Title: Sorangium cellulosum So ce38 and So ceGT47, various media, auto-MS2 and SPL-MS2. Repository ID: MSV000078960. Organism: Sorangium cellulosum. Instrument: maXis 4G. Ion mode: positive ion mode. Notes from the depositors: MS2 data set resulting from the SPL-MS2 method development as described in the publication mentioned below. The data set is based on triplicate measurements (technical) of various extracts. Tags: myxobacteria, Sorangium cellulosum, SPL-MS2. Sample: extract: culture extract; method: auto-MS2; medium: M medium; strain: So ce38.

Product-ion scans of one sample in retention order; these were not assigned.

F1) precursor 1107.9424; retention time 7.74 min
mass/charge	I(rel)
321.1541	100
271.1179	48
321.1909	29
307.1392	27
253.1076	20
289.1270	18
322.1571	15
161.1163	12
245.1023	11
431.1904	10
467.2126	9
322.1951	7
253.1434	7
161.0811	7
239.0911	6
272.1217	6
417.1740	6
257.1012	5
303.1425	5
432.1937	5
217.1072	4
215.0903	4
481.2267	4
308.1415	4
381.1528	4
307.1747	4

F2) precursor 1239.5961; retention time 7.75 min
mass/charge	I(rel)
321.1543	100
271.1178	42
321.1906	30
307.1385	30
439.1800	21
322.1570	16
253.1071	15
289.1280	12
431.1891	12
467.2105	12
257.1019	8
275.1125	7
272.1205	7
293.1232	6
481.2267	6
239.0917	6
481.2619	5
243.0864	5
440.1829	5
161.1176	5
453.1964	5
599.2533	5
303.1437	5
245.1020	4
308.1428	4
403.1592	4
322.1931	4
323.1591	4
307.1761	3
417.1735	3
399.1651	3
385.1495	3
279.1072	3
449.2009	3

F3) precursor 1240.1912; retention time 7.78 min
mass/charge	I(rel)
321.1544	100
271.1177	41
321.1906	29
307.1386	25
439.1804	24
322.1574	14
253.1068	14
467.2108	12
431.1898	11
289.1280	11
257.1019	9
272.1212	8
293.1232	8
275.1129	6
481.2639	6
245.1017	6
440.1835	5
481.2268	5
322.1937	5
453.1967	5
161.0812	5
243.0862	4
308.1421	4
239.0914	4
403.1600	4
161.1172	4
417.1754	4
627.2844	4
303.1433	4
599.2513	3
261.0969	3
323.1577	3
253.1437	3

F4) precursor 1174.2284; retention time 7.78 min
mass/charge	I(rel)
321.1542	100
271.1172	50
321.1896	38
307.1380	33
467.2113	22
289.1279	18
431.1905	17
322.1572	16
253.1067	15
439.1797	15
481.2270	10
257.1011	8
417.1767	8
272.1204	8
481.2637	7
641.2985	7
245.1005	7
322.1946	7
303.1429	6
308.1429	6
468.2137	5
627.2838	5
239.0907	5
467.2470	5
440.1808	4
449.2000	4
261.0955	4
275.1126	4
161.1170	4
413.1784	4
454.2000	4
293.1211	3
243.0853	3
559.2419	3

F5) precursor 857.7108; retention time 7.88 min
mass/charge	I(rel)
839.3700	100
719.3359	86
840.3741	70
720.3378	37
600.2621	33
396.1622	31
258.1234	30
841.3733	26
582.2546	26
315.1455	22
462.2215	22
543.2441	21
210.0871	20
821.3618	20
424.1849	19
701.3277	19
671.3022	16
648.2953	15
710.3087	15
433.2157	15
822.3583	15
564.2529	15
583.2537	14
442.1999	14
416.1894	13
823.3613	13
495.2238	13
649.2994	13
768.3334	13
444.2103	12
525.2368	12
508.2200	12
429.6996	11
387.1902	11

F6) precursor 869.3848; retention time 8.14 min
mass/charge	I(rel)
869.3815	100
851.3711	76
852.3737	34
731.3376	29
732.3405	24
833.3588	21
594.2542	13
210.0859	13
612.2652	12
454.1959	11
834.3634	11
555.2441	9
258.1243	9
613.2685	9
780.3337	8
595.2526	8
853.3774	8
456.2101	7
419.1589	7
259.1278	6
474.2235	6
626.2780	6
436.1863	6
576.2466	6
577.2456	6
733.3371	5
665.2925	5
841.3874	5
401.1458	5
315.1430	5
455.1979	5
660.3022	5
169.1018	5
218.0674	5
666.2954	5
798.3376	5

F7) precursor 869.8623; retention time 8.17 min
mass/charge	I(rel)
851.3708	100
731.3375	74
852.3721	66
732.3403	34
594.2545	30
853.3763	25
612.2648	24
258.1234	22
210.0872	22
833.3591	16
595.2581	15
576.2426	15
665.2869	15
396.1657	15
555.2428	13
683.2992	13
834.3620	13
660.2972	12
454.1951	12
321.1524	12
537.2326	11
613.2678	10
722.3151	10
456.2129	10
474.2245	10
315.1437	10
841.3831	9
713.3287	9
401.1480	8
780.3359	8
666.2902	8
781.3303	8
733.3442	7
626.2778	7
436.1847	7
453.1843	7

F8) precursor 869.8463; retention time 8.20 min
mass/charge	I(rel)
851.3716	100
852.3734	57
731.3380	48
594.2535	30
732.3412	29
612.2649	17
258.1236	14
853.3756	14
833.3600	13
665.2904	12
576.2426	12
683.2987	11
210.0872	11
315.1445	11
454.1963	11
474.2218	11
396.1663	10
456.2110	10
834.3603	10
613.2662	10
595.2596	9
713.3265	8
416.1921	8
555.2415	8
780.3317	7
722.3126	7
537.2329	7
841.3857	6
733.3431	6
798.3409	6
545.2555	5
854.3785	5
626.2789	5
556.2470	5
507.2237	5
799.3467	5

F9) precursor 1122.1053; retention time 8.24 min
mass/charge	I(rel)
321.1543	100
321.1899	31
869.3853	30
271.1173	30
322.1579	20
870.3862	13
161.1176	9
871.3875	8
289.1280	7
322.1938	7
303.1432	7
435.1941	7
481.2621	6
481.2277	6
253.1071	6
272.1197	6
887.3880	5
285.1316	5
961.4819	4
161.0801	4
435.6964	4
641.2980	4
431.1875	4
413.1793	4
253.1440	3
323.1601	3

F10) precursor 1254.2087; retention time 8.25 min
mass/charge	I(rel)
321.1537	100
453.1932	17
321.1887	16
293.1214	15
322.1591	11
271.1183	11
289.1257	9
275.1101	9
869.3848	8
481.2277	7
303.1433	6
307.1393	5
161.1173	5
399.1625	5
413.1805	5
870.3714	4
239.0905	4
481.2600	4

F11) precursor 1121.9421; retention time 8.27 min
mass/charge	I(rel)
869.3813	100
870.3853	47
321.1541	26
871.3864	19
435.1935	16
321.1876	13
435.6955	12
271.1161	9
322.1576	7
906.8633	6
322.1898	6
916.3586	5
929.1869	5
272.1190	5
674.3970	5
161.1159	4
914.8511	4
915.8582	4
913.8458	4
471.1562	4
463.1766	4
823.4234	4
887.3765	4

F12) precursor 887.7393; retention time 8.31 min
mass/charge	I(rel)
869.3816	100
870.3839	46
851.3702	41
731.3399	30
852.3710	22
732.3411	14
594.2507	12
871.3793	11
258.1243	10
612.2637	8
474.2228	8
435.1930	8
210.0879	8
853.3711	6
555.2453	6
733.3427	6
315.1441	5
665.2913	5
660.2997	5
454.1950	5
833.3586	5
456.2109	5
713.3256	5
472.2050	5
416.1926	4
867.3643	4
576.2430	4
435.6938	4
259.1264	3
396.1655	3
872.3872	3
835.3611	3
